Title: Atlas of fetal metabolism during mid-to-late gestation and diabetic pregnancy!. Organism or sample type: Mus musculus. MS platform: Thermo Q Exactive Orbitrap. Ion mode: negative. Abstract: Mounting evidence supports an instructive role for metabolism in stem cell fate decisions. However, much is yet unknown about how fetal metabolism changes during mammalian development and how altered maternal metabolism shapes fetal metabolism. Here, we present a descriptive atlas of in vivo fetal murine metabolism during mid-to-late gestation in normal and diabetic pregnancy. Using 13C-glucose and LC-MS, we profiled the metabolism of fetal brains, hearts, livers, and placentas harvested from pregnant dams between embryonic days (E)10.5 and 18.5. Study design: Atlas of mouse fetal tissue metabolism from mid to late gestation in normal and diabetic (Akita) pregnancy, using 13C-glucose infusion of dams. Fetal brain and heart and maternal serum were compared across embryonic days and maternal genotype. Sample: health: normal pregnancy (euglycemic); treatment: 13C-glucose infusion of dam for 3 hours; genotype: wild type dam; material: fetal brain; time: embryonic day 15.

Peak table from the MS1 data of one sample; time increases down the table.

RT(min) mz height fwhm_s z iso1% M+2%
24.89 301.929 9.4e3 143 - - -
25.01 182.938 3.9e4 50 - - -
25.01 267.107 9.7e3 224 - - -
25.07 167.052 2.0e4 43 - - -
25.07 200.949 1.1e4 86 - - -
25.07 408.167 1.0e4 141 - - -
25.13 77.013 1.5e4 118 - - -
25.19 237.132 1.1e4 82 - - -
25.25 83.023 1.0e4 61 - - -
25.25 99.080 9.3e3 97 - - -
25.30 166.031 2.4e4 65 - - -
25.30 294.177 9.4e3 161 - - -
25.30 257.238 9.1e3 242 - - -
25.36 182.981 1.3e4 21 - - -
25.36 181.085 1.0e4 238 - - -
25.42 167.052 2.1e4 28 - - -
25.48 182.927 1.7e4 25 - - -
25.48 184.994 9.4e3 35 - - -
25.48 196.096 9.1e3 146 - - -
25.66 183.028 3.6e4 18 - - -
25.78 182.954 6.6e4 210 - - -
25.78 94.991 3.1e4 28 - - -
25.78 79.955 2.9e4 198 - - -
25.78 184.988 2.5e4 85 - - -
25.78 166.076 2.5e4 24 - - -
25.78 166.045 2.4e4 248 - - -
25.78 184.951 2.3e4 316 - - -
25.78 99.007 1.0e4 75 - - -
25.90 182.976 1.9e4 21 - - -
26.07 182.987 8.6e4 28 - - -
26.13 103.918 1.3e4 24 - - -
26.13 241.179 9.3e3 173 - - -
26.19 169.085 2.3e4 296 - - -
26.19 106.942 2.0e4 32 - - -
26.36 207.112 9.0e3 53 - - -
26.48 184.936 2.7e4 17 - - -
26.48 167.052 2.3e4 24 - - -
26.48 166.038 9.7e3 49 - - -
26.54 182.948 2.1e4 196 - - -
26.54 180.065 9.0e3 106 - - -
